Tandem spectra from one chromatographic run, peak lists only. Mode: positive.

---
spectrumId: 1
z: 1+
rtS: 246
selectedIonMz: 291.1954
masses: [55.0549, 57.0342, 67.0549, 79.0547, 81.0704, 83.0861, 91.0547, 93.0703, 95.0860, 97.1015, 105.0701, 107.0858, 109.0651, 117.0702, 119.0858, 131.0856, 135.0803, 145.1009, 147.0803, 157.1008, 217.1591, 273.1840]
heights: [0.445, 1.000, 0.587, 0.484, 0.829, 0.276, 0.606, 0.602, 0.321, 0.320, 0.479, 0.475, 0.459, 0.518, 0.767, 0.542, 0.617, 0.554, 0.755, 0.282, 0.267, 0.278]

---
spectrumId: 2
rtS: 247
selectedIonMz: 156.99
masses: [74.9381, 78.9975, 92.9485, 97.0079, 102.0917, 106.9922, 115.9642, 125.0026, 126.9554, 133.9747]
heights: [0.185, 0.173, 0.056, 0.307, 0.036, 0.946, 0.629, 1.000, 0.037, 0.106]

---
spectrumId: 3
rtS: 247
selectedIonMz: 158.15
masses: [55.9351, 72.9377, 76.9335, 78.9975, 88.9689, 90.9481, 97.0079, 102.0917, 106.9922, 107.9507, 114.9716, 117.9350, 117.9597, 125.0026, 128.9508, 135.9453, 146.9612, 153.9557, 158.1539]
heights: [0.236, 0.041, 0.043, 0.192, 0.041, 0.053, 0.279, 0.050, 1.000, 0.053, 0.033, 0.032, 0.129, 0.881, 0.324, 0.155, 0.076, 0.041, 0.111]

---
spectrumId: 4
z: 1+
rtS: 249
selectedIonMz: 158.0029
masses: [55.9351, 72.9376, 74.9380, 76.9335, 78.9975, 88.9688, 90.9481, 97.0079, 102.0916, 106.9922, 107.9507, 114.9717, 115.9642, 117.9596, 125.0026, 128.9508, 135.9453, 146.9612, 153.9558]
heights: [0.215, 0.034, 0.061, 0.036, 0.197, 0.037, 0.054, 0.245, 0.052, 1.000, 0.045, 0.035, 0.157, 0.119, 0.872, 0.267, 0.139, 0.062, 0.038]

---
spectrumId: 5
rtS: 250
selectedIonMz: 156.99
masses: [74.9380, 78.9975, 92.9484, 97.0079, 102.0915, 106.9922, 115.9642, 125.0025, 126.9555, 133.9746]
heights: [0.194, 0.188, 0.059, 0.299, 0.033, 0.942, 0.672, 1.000, 0.037, 0.109]

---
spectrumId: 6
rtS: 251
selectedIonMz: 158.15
masses: [55.9351, 72.9376, 76.9334, 78.9975, 88.9688, 90.9480, 97.0079, 102.0916, 106.9922, 107.9506, 117.9596, 125.0025, 128.9507, 135.9452, 146.9612, 153.9557, 158.1538]
heights: [0.244, 0.039, 0.039, 0.183, 0.046, 0.062, 0.315, 0.052, 1.000, 0.054, 0.127, 0.992, 0.323, 0.160, 0.091, 0.053, 0.105]

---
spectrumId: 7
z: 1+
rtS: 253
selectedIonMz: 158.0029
masses: [55.9351, 72.9377, 74.9381, 76.9335, 78.9975, 88.9689, 90.9481, 97.0080, 102.0917, 106.9922, 107.9507, 115.9642, 117.9597, 125.0026, 128.9508, 135.9454, 146.9613, 153.9557]
heights: [0.207, 0.038, 0.056, 0.033, 0.204, 0.041, 0.046, 0.266, 0.045, 1.000, 0.041, 0.153, 0.118, 0.871, 0.274, 0.125, 0.057, 0.037]

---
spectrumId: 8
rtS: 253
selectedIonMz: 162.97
masses: [72.9378, 84.9602, 90.9481, 93.0701, 102.9706, 107.0858, 113.9639, 121.9577, 131.9743, 134.9786]
heights: [0.088, 1.000, 0.039, 0.030, 0.084, 0.053, 0.356, 0.110, 0.096, 0.031]

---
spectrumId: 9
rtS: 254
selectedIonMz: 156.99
masses: [74.9381, 78.9976, 92.9485, 97.0080, 106.9922, 115.9643, 125.0026, 126.9556, 133.9746]
heights: [0.206, 0.177, 0.060, 0.297, 0.926, 0.736, 1.000, 0.034, 0.124]

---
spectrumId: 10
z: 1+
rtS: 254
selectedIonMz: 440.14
masses: [111.0443, 119.0493, 147.0440, 148.0473]
heights: [0.102, 0.079, 1.000, 0.149]

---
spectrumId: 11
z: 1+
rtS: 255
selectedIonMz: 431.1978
masses: [119.0606, 195.0912, 220.0867, 221.0901, 237.1131, 313.1444, 314.1470, 431.1971]
heights: [0.041, 0.110, 1.000, 0.127, 0.207, 0.599, 0.057, 0.867]

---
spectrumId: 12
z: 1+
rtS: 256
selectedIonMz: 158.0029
masses: [55.9351, 74.9381, 76.9335, 78.9975, 88.9688, 90.9481, 97.0079, 102.0917, 106.9922, 107.9507, 114.9718, 115.9643, 117.9596, 125.0026, 128.9508, 135.9453, 146.9613, 153.9557]
heights: [0.188, 0.066, 0.038, 0.194, 0.034, 0.036, 0.253, 0.043, 1.000, 0.039, 0.030, 0.167, 0.123, 0.865, 0.252, 0.130, 0.057, 0.031]

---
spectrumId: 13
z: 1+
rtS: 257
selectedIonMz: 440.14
masses: [111.0443, 119.0493, 147.0440, 148.0473]
heights: [0.113, 0.087, 1.000, 0.153]

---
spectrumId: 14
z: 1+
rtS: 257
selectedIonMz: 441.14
masses: [111.0443, 112.0476, 119.0494, 120.0526, 147.0440, 148.0473, 149.0494]
heights: [0.133, 0.048, 0.093, 0.044, 1.000, 0.605, 0.082]

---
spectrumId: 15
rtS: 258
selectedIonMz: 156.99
masses: [74.9381, 78.9976, 92.9485, 97.0080, 102.0915, 106.9923, 115.9643, 125.0027, 126.9556, 133.9747]
heights: [0.222, 0.179, 0.070, 0.314, 0.032, 0.987, 0.730, 1.000, 0.036, 0.123]

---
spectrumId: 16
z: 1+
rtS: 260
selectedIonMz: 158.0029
masses: [55.9351, 74.9381, 76.9335, 78.9976, 90.9481, 97.0080, 102.0917, 106.9922, 107.9507, 115.9643, 117.9597, 125.0026, 128.9508, 135.9454, 146.9612, 153.9559]
heights: [0.177, 0.061, 0.040, 0.196, 0.043, 0.254, 0.039, 1.000, 0.042, 0.154, 0.119, 0.834, 0.227, 0.125, 0.055, 0.032]

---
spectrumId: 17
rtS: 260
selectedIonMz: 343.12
masses: [183.1742, 240.2320, 241.2360, 282.0885, 310.0829, 327.0857, 328.0939, 343.1176]
heights: [0.037, 1.000, 0.053, 0.260, 0.190, 0.067, 0.144, 0.458]

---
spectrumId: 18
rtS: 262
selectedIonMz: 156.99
masses: [74.9381, 78.9975, 92.9485, 97.0080, 106.9922, 115.9643, 125.0026, 126.9555, 133.9746]
heights: [0.233, 0.175, 0.068, 0.290, 0.928, 0.762, 1.000, 0.032, 0.127]

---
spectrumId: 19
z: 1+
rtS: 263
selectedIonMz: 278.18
masses: [57.0705, 149.0232, 179.1064, 235.1690, 236.1723, 278.1829]
heights: [0.169, 0.104, 0.102, 1.000, 0.358, 0.117]

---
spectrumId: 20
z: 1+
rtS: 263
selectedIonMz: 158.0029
masses: [55.9351, 72.9377, 74.9381, 76.9335, 78.9975, 88.9688, 90.9481, 97.0079, 102.0916, 106.9922, 107.9506, 115.9642, 117.9596, 125.0026, 128.9508, 135.9453, 146.9613, 153.9558]
heights: [0.194, 0.033, 0.076, 0.040, 0.194, 0.032, 0.040, 0.276, 0.045, 1.000, 0.037, 0.177, 0.139, 0.901, 0.247, 0.122, 0.056, 0.036]

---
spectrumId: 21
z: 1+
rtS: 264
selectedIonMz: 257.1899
masses: [95.0858, 101.9501, 109.1014, 119.0856, 121.1013, 131.0853, 143.0852, 145.1011, 157.1010, 159.1169, 171.1167, 173.1324, 183.1169, 185.1322, 197.1322, 197.9745, 199.1483, 213.1636, 215.1786, 234.9522, 239.1792, 257.1897]
heights: [0.233, 0.181, 0.216, 0.252, 0.899, 0.217, 0.230, 0.354, 0.473, 0.549, 0.320, 0.671, 0.282, 0.276, 0.273, 0.211, 0.698, 0.316, 0.260, 0.181, 0.300, 1.000]

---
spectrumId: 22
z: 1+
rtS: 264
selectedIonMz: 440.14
masses: [111.0443, 119.0494, 147.0440, 148.0474]
heights: [0.114, 0.088, 1.000, 0.168]

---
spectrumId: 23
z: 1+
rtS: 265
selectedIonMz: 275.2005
masses: [57.0705, 67.0548, 69.0706, 81.0703, 91.0546, 93.0701, 95.0858, 105.0701, 107.0858, 119.0856, 121.1013, 131.0853, 133.1014, 135.1166, 145.1012, 147.1168, 157.1011, 159.1168, 173.1325, 174.1360, 235.1689, 275.2005]
heights: [0.228, 0.241, 0.223, 0.308, 0.265, 0.390, 0.370, 0.460, 0.411, 0.485, 0.475, 0.312, 0.593, 0.262, 0.318, 0.442, 0.280, 0.450, 0.574, 0.233, 1.000, 0.471]

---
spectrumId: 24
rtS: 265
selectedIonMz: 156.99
masses: [74.9381, 78.9975, 92.9485, 97.0079, 106.9922, 115.9642, 125.0026, 133.9746]
heights: [0.208, 0.165, 0.067, 0.289, 0.913, 0.727, 1.000, 0.120]

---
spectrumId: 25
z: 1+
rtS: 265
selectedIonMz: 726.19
masses: [91.0544, 119.0493, 147.0440, 148.0473, 311.0541]
heights: [0.031, 0.104, 1.000, 0.155, 0.035]

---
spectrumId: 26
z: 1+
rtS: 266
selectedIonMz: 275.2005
masses: [64.0660, 64.0698, 67.0548, 79.0546, 81.0704, 91.0543, 93.0703, 95.0861, 105.0702, 107.0863, 119.0857, 121.1013, 131.0854, 133.1012, 135.1167, 145.1011, 147.0439, 147.1169, 151.0751, 159.1169, 173.1325, 275.1998]
heights: [0.497, 0.409, 0.267, 0.247, 0.407, 0.435, 0.424, 0.439, 0.806, 0.429, 0.771, 0.365, 0.323, 1.000, 0.246, 0.568, 0.405, 0.800, 0.264, 0.525, 0.609, 0.885]

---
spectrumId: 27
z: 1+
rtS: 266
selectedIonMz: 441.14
masses: [111.0442, 112.0477, 119.0494, 120.0525, 147.0440, 148.0473, 149.0494]
heights: [0.135, 0.041, 0.104, 0.049, 1.000, 0.611, 0.085]

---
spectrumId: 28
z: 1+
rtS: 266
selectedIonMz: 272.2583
masses: [57.0705, 58.0658, 67.0548, 69.0706, 71.0860, 84.9598, 85.1014, 86.0604, 95.0858, 100.0758, 104.0709, 109.0647, 116.8965, 145.1009, 157.1008, 159.1170, 194.9920, 213.1632, 218.8685, 254.2476, 255.2501, 272.2580]
heights: [0.128, 0.288, 0.020, 0.026, 0.121, 0.021, 0.031, 0.073, 0.036, 0.101, 0.435, 0.027, 0.021, 0.024, 0.079, 0.027, 0.021, 0.021, 0.034, 0.615, 0.051, 1.000]

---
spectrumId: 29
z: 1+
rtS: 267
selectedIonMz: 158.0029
masses: [55.9351, 74.9381, 76.9335, 78.9975, 88.9689, 90.9480, 97.0079, 102.0917, 106.9922, 107.9507, 115.9643, 117.9596, 125.0026, 128.9508, 135.9453, 146.9613]
heights: [0.179, 0.064, 0.041, 0.196, 0.031, 0.042, 0.255, 0.039, 1.000, 0.040, 0.178, 0.131, 0.856, 0.234, 0.112, 0.054]

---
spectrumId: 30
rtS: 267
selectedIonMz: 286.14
masses: [69.0704, 112.0758, 135.0441, 143.0493, 201.0546, 202.0577, 235.8951, 240.2319, 286.1428]
heights: [0.046, 0.089, 0.193, 0.045, 1.000, 0.080, 0.052, 0.054, 0.182]

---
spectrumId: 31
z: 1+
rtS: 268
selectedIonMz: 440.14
masses: [111.0443, 119.0494, 147.0439, 148.0473]
heights: [0.107, 0.078, 1.000, 0.167]

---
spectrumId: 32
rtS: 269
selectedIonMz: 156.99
masses: [74.9380, 78.9975, 92.9484, 97.0079, 106.9921, 115.9642, 125.0025, 126.9554, 133.9745]
heights: [0.262, 0.174, 0.076, 0.303, 0.968, 0.809, 1.000, 0.030, 0.139]

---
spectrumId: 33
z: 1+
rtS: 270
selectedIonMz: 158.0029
masses: [55.9351, 72.9377, 74.9380, 76.9335, 78.9975, 88.9688, 90.9480, 97.0079, 102.0917, 106.9922, 107.9507, 115.9642, 117.9596, 125.0026, 128.9508, 133.9746, 135.9454, 146.9612, 153.9557]
heights: [0.193, 0.030, 0.091, 0.049, 0.198, 0.030, 0.038, 0.278, 0.034, 1.000, 0.037, 0.236, 0.163, 0.927, 0.236, 0.031, 0.109, 0.061, 0.031]

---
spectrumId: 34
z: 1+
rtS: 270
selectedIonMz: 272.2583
masses: [57.0706, 58.0658, 71.0861, 85.1016, 104.0709, 272.2581]
heights: [0.161, 0.371, 0.103, 0.049, 0.585, 1.000]

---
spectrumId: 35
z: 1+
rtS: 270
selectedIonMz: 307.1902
masses: [55.0549, 57.0341, 67.0548, 69.0704, 79.0546, 81.0703, 83.0495, 91.0547, 93.0704, 95.0860, 97.1019, 105.0703, 107.0491, 107.0857, 109.0651, 111.0443, 119.0857, 131.0857, 133.1010, 135.0802, 147.0801, 255.8817]
heights: [0.204, 0.237, 0.170, 0.070, 0.087, 0.241, 0.636, 0.096, 0.076, 0.193, 0.053, 0.097, 0.079, 0.089, 0.060, 1.000, 0.085, 0.083, 0.090, 0.197, 0.087, 0.054]

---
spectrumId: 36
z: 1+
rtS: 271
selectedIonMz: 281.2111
masses: [55.0549, 67.0549, 69.0705, 79.0548, 81.0704, 83.0860, 93.0702, 95.0859, 97.0655, 97.1015, 107.0857, 109.1014, 111.0807, 121.1013, 123.1168, 133.1009, 135.1168, 139.1118, 147.1167, 149.1322, 161.1322, 234.9513]
heights: [0.257, 0.775, 0.473, 0.309, 0.911, 0.527, 0.425, 1.000, 0.134, 0.280, 0.314, 0.592, 0.163, 0.688, 0.173, 0.176, 0.566, 0.107, 0.152, 0.127, 0.119, 0.197]

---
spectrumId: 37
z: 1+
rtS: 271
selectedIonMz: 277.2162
masses: [55.0549, 67.0548, 69.0705, 71.0497, 79.0547, 81.0704, 83.0861, 91.0546, 93.0703, 95.0859, 105.0701, 107.0858, 109.1015, 119.0856, 121.1014, 133.1012, 135.1168, 145.1013, 147.1167, 149.1322, 235.1689, 277.2158]
heights: [0.202, 0.357, 0.235, 0.285, 0.545, 0.619, 0.216, 0.175, 1.000, 0.569, 0.231, 0.857, 0.306, 0.253, 0.928, 0.260, 0.823, 0.156, 0.218, 0.506, 0.210, 0.346]

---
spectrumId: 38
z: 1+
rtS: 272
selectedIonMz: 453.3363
masses: [81.0703, 93.0704, 95.0859, 105.0702, 107.0858, 109.1016, 119.0857, 121.1014, 133.1012, 135.1168, 145.1012, 147.1168, 159.1168, 161.1326, 173.1324, 175.1482, 187.1481, 189.1636, 201.1638, 213.1640, 215.1793, 219.1739]
heights: [0.334, 0.259, 0.642, 0.339, 0.569, 0.490, 0.679, 0.504, 0.552, 0.270, 0.441, 0.303, 0.513, 0.308, 0.323, 0.398, 0.645, 1.000, 0.982, 0.358, 0.355, 0.328]

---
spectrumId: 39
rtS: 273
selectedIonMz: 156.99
masses: [74.9381, 78.9976, 92.9485, 97.0080, 106.9923, 115.9643, 125.0026, 133.9746]
heights: [0.229, 0.176, 0.075, 0.298, 0.933, 0.808, 1.000, 0.135]

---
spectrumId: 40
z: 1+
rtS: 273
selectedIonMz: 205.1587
masses: [81.0703, 83.0495, 84.9599, 95.0859, 105.0702, 107.0859, 109.1014, 113.9638, 119.0855, 121.1014, 123.1170, 131.0857, 133.1013, 145.1013, 147.1166, 149.1321, 161.1324, 173.1323, 175.1479, 182.9142, 187.1481, 205.1585]
heights: [0.639, 0.273, 0.277, 0.546, 0.569, 0.449, 0.292, 0.679, 0.333, 0.352, 0.831, 0.384, 0.325, 0.956, 0.292, 0.240, 0.249, 0.278, 0.977, 0.192, 0.504, 1.000]

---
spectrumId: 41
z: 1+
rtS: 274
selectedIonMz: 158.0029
masses: [55.9351, 74.9381, 76.9335, 78.9975, 90.9481, 97.0079, 102.0917, 106.9922, 107.9507, 115.9643, 117.9596, 125.0026, 128.9508, 133.9746, 135.9453, 146.9612]
heights: [0.176, 0.080, 0.045, 0.196, 0.040, 0.273, 0.038, 1.000, 0.039, 0.221, 0.146, 0.919, 0.241, 0.033, 0.104, 0.048]

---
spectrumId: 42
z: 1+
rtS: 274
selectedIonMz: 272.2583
masses: [57.0705, 58.0658, 64.0005, 64.0042, 71.0862, 85.1015, 100.0760, 104.0709, 272.2581]
heights: [0.150, 0.307, 0.066, 0.085, 0.088, 0.060, 0.316, 0.584, 1.000]

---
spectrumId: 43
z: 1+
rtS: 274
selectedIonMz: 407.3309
masses: [81.0705, 93.0703, 95.0859, 105.0702, 107.0858, 109.1012, 119.0856, 121.1014, 123.1165, 133.1009, 135.1171, 145.1009, 147.1172, 159.1168, 173.1325, 175.1483, 187.1481, 189.1638, 201.1639, 213.1636, 215.1791, 407.3300]
heights: [0.367, 0.225, 0.473, 0.292, 0.508, 0.513, 0.476, 0.530, 0.278, 0.311, 0.223, 0.408, 0.255, 0.292, 0.378, 0.297, 1.000, 0.206, 0.369, 0.436, 0.323, 0.210]

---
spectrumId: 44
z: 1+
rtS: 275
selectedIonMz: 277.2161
masses: [55.0548, 67.0548, 69.0704, 79.0546, 81.0704, 83.0859, 91.0545, 93.0702, 95.0858, 105.0702, 107.0859, 109.1013, 119.0856, 121.1013, 133.1012, 135.1166, 147.1167, 149.1329, 159.1157, 161.1323, 235.1683, 277.2153]
heights: [0.261, 0.388, 0.322, 0.500, 0.686, 0.230, 0.209, 1.000, 0.702, 0.279, 0.748, 0.374, 0.231, 0.748, 0.371, 0.695, 0.336, 0.375, 0.198, 0.244, 0.396, 0.300]

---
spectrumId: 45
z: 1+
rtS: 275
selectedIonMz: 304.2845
masses: [56.0502, 57.0706, 58.0658, 60.0450, 68.0501, 71.0861, 74.0606, 85.1016, 86.0604, 118.0864, 122.0812, 256.2629, 304.2843]
heights: [0.408, 0.471, 0.408, 0.082, 0.045, 0.396, 0.628, 0.218, 0.099, 0.151, 1.000, 0.080, 0.255]

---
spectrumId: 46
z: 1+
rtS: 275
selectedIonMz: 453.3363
masses: [81.0704, 93.0701, 95.0858, 105.0703, 107.0857, 109.1013, 119.0856, 121.1012, 123.1171, 133.1009, 135.1165, 145.1013, 147.1165, 159.1166, 161.1320, 173.1325, 175.1477, 187.1480, 189.1637, 201.1634, 213.1628, 215.1795]
heights: [0.337, 0.348, 0.864, 0.367, 0.623, 0.492, 0.629, 0.640, 0.411, 0.563, 0.434, 0.539, 0.303, 0.620, 0.362, 0.359, 0.363, 0.688, 0.701, 1.000, 0.369, 0.459]

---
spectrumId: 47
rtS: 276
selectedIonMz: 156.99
masses: [74.9380, 78.9975, 92.9485, 97.0079, 106.9922, 115.9642, 125.0026, 133.9746]
heights: [0.246, 0.174, 0.075, 0.281, 0.914, 0.854, 1.000, 0.152]

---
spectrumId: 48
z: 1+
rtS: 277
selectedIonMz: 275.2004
masses: [55.0549, 67.0547, 69.0704, 79.0547, 81.0704, 83.0859, 91.0545, 93.0702, 95.0858, 105.0702, 107.0856, 109.1015, 119.0856, 121.1014, 131.0855, 133.1012, 145.1011, 147.1165, 159.1170, 161.1322, 173.1326, 275.2004]
heights: [0.096, 0.300, 0.197, 0.096, 0.312, 0.125, 0.456, 0.262, 0.274, 0.795, 0.281, 0.182, 0.676, 0.228, 0.110, 1.000, 0.220, 0.653, 0.297, 0.199, 0.117, 0.802]

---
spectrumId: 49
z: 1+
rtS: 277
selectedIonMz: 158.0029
masses: [55.9351, 74.9380, 76.9334, 78.9975, 90.9480, 97.0079, 102.0916, 106.9922, 107.9506, 115.9642, 117.9596, 125.0025, 128.9507, 133.9746, 135.9453, 146.9611, 153.9557]
heights: [0.155, 0.090, 0.049, 0.190, 0.039, 0.272, 0.039, 1.000, 0.038, 0.234, 0.167, 0.928, 0.222, 0.033, 0.105, 0.054, 0.033]

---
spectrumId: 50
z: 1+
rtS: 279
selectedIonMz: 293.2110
masses: [55.0549, 67.0548, 69.0703, 79.0547, 81.0704, 91.0545, 93.0704, 95.0862, 105.0702, 107.0857, 109.0650, 109.1012, 119.0855, 121.1012, 123.0806, 133.1009, 137.0958, 145.1007, 147.1169, 149.0966, 159.1169, 275.1995]
heights: [0.260, 0.392, 0.369, 0.325, 1.000, 0.289, 0.496, 0.491, 0.415, 0.458, 0.365, 0.581, 0.480, 0.360, 0.147, 0.352, 0.320, 0.319, 0.339, 0.231, 0.243, 0.263]

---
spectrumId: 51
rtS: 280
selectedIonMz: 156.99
masses: [74.9381, 78.9975, 92.9485, 97.0079, 106.9922, 115.9642, 125.0026, 133.9746]
heights: [0.295, 0.165, 0.094, 0.301, 0.932, 1.000, 0.998, 0.164]

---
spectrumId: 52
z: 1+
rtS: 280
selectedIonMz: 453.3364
masses: [81.0703, 95.0857, 105.0702, 107.0859, 109.1014, 114.0917, 119.0856, 121.1014, 133.1011, 135.1167, 145.1010, 147.1168, 159.1163, 161.1326, 163.1117, 173.1327, 175.1481, 177.1639, 187.1480, 189.1638, 201.1637, 205.1586]
heights: [0.228, 0.552, 0.209, 0.497, 0.236, 0.192, 0.567, 0.376, 0.420, 0.296, 0.427, 0.395, 0.396, 0.251, 0.125, 0.273, 0.244, 0.294, 0.590, 0.603, 1.000, 0.525]

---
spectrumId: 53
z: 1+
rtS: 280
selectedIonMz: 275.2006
masses: [67.0548, 69.0705, 79.0548, 81.0703, 91.0546, 93.0702, 95.0860, 105.0701, 107.0858, 109.1013, 119.0855, 121.1015, 131.0857, 133.1011, 135.0809, 145.1009, 147.1165, 157.1010, 159.1168, 173.1323, 199.1491, 275.2004]
heights: [0.212, 0.234, 0.242, 0.448, 0.433, 0.410, 0.411, 0.643, 0.443, 0.214, 0.744, 0.340, 0.349, 1.000, 0.196, 0.305, 0.607, 0.251, 0.449, 0.606, 0.193, 0.749]

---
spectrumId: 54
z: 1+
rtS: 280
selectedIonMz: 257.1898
masses: [93.0703, 95.0858, 107.0857, 109.1016, 119.0856, 121.1013, 131.0852, 135.0804, 143.0855, 145.1012, 157.1012, 159.1165, 171.1166, 173.1322, 183.1168, 197.1318, 197.9748, 199.1479, 213.1635, 215.1789, 239.1790, 257.1897]
heights: [0.148, 0.195, 0.207, 0.172, 0.202, 1.000, 0.132, 0.231, 0.216, 0.235, 0.256, 0.250, 0.212, 0.348, 0.217, 0.131, 0.139, 0.612, 0.187, 0.147, 0.219, 0.626]

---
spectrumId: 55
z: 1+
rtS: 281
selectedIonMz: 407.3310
masses: [95.0859, 105.0701, 107.0858, 109.1015, 119.0857, 121.1013, 133.1012, 135.1168, 145.1011, 147.1167, 149.1326, 159.1167, 161.1324, 163.1116, 173.1326, 175.1481, 177.1636, 187.1481, 189.1638, 201.1637, 205.1587, 407.3316]
heights: [0.414, 0.180, 0.435, 0.232, 0.409, 0.437, 0.262, 0.227, 0.441, 0.248, 0.174, 0.305, 0.203, 0.214, 0.351, 0.422, 0.641, 1.000, 0.175, 0.848, 0.749, 0.183]

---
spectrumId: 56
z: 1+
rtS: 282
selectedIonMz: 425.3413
masses: [95.0858, 105.0701, 107.0857, 109.1014, 119.0856, 121.1013, 131.0854, 133.1011, 135.1167, 145.1010, 147.1167, 149.1323, 159.1167, 161.1324, 163.1479, 173.1324, 175.1481, 177.1637, 187.1480, 189.1635, 201.1636, 205.1585]
heights: [0.459, 0.205, 0.455, 0.315, 0.508, 0.431, 0.217, 0.413, 0.337, 0.331, 1.000, 0.258, 0.315, 0.230, 0.198, 0.253, 0.277, 0.356, 0.564, 0.291, 0.718, 0.458]

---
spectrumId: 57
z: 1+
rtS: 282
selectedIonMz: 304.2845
masses: [56.0502, 57.0706, 58.0658, 64.0842, 71.0861, 74.0606, 85.1017, 86.0605, 88.0761, 118.0864, 122.0813, 256.2633, 257.2667, 286.2739, 304.2844]
heights: [0.138, 0.098, 0.136, 0.042, 0.070, 0.213, 0.037, 0.038, 0.131, 0.105, 0.210, 1.000, 0.116, 0.058, 0.764]

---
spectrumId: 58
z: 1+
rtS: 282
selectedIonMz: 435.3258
masses: [81.0704, 95.0859, 107.0858, 109.1015, 119.0858, 121.1014, 133.1013, 135.1169, 145.1013, 147.1169, 159.1168, 161.1324, 173.1325, 175.1482, 185.1323, 187.1480, 189.1637, 199.1481, 201.1638, 213.1640, 215.1792, 389.3204]
heights: [0.144, 0.358, 0.299, 0.187, 0.454, 0.261, 0.270, 0.214, 0.333, 0.241, 0.342, 0.253, 0.220, 0.390, 0.281, 0.310, 0.614, 0.224, 1.000, 0.206, 0.151, 0.167]

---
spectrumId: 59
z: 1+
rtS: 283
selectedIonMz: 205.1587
masses: [69.0705, 81.0703, 83.0862, 93.0703, 95.0859, 105.0701, 107.0859, 109.1014, 113.9640, 119.0857, 121.1013, 131.0856, 133.1013, 135.1169, 145.1011, 159.1171, 161.1323, 163.1117, 175.1482, 177.1637, 187.1481, 205.1588]
heights: [0.217, 0.163, 0.152, 0.224, 0.352, 0.196, 0.676, 0.162, 0.281, 0.368, 0.727, 0.223, 0.321, 0.159, 0.730, 0.280, 0.140, 0.357, 1.000, 0.374, 0.666, 0.640]

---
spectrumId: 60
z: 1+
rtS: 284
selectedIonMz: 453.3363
masses: [95.0860, 107.0858, 109.1016, 119.0856, 121.1013, 131.0856, 133.1012, 135.1168, 145.1012, 147.1168, 159.1167, 161.1324, 173.1326, 175.1476, 177.1637, 187.1478, 189.1638, 199.1480, 201.1636, 203.1790, 205.1587, 215.1790]
heights: [0.400, 0.370, 0.190, 0.459, 0.321, 0.187, 0.397, 0.283, 0.486, 0.447, 0.489, 0.190, 0.280, 0.318, 0.301, 0.549, 0.792, 0.175, 1.000, 0.209, 0.479, 0.196]

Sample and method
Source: Euphorbiaceae
MS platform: Q-Exactive Plus
Preparation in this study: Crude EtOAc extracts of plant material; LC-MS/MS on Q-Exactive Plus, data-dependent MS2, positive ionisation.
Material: plant crude extract
Extract: ethyl acetate
Method: Q-Exactive Plus, ddMS2, positive mode
Setting: New Caledonia
Data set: New Caledonian Euphorbiaceae part2
